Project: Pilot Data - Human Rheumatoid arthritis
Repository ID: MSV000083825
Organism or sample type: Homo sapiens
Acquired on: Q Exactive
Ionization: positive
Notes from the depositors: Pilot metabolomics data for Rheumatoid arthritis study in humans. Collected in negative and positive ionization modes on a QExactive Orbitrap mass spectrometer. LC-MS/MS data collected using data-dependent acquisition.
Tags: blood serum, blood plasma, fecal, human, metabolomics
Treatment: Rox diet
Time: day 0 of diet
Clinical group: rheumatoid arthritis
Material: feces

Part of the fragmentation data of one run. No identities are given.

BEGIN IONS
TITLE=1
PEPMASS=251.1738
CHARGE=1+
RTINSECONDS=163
70.066 6
84.081 6
93.070 5
95.086 4
107.086 6
109.065 4
119.086 5
120.081 5
121.101 4
135.081 14
158.819 4
163.150 5
169.033 4
173.133 5
179.107 10
187.148 10
191.071 9
191.143 10
193.121 5
215.142 6
233.081 5
233.154 6
251.173 100
END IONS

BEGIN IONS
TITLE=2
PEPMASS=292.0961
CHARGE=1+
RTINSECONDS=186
154.043 11
166.087 10
167.089 5
168.060 7
200.049 15
214.065 14
222.260 4
228.080 7
269.272 4
274.085 7
292.096 100
END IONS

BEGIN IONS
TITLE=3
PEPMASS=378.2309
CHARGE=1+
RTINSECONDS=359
143.111 3
337.205 43
355.216 100
373.226 11
378.231 3
END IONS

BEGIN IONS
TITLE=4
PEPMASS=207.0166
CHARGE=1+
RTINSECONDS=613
74.938 1
83.061 2
84.946 1
107.060 1
115.964 100
116.972 5
124.087 3
133.975 44
138.980 2
142.975 2
148.087 2
156.991 5
165.113 4
165.991 9
166.117 1
184.002 19
END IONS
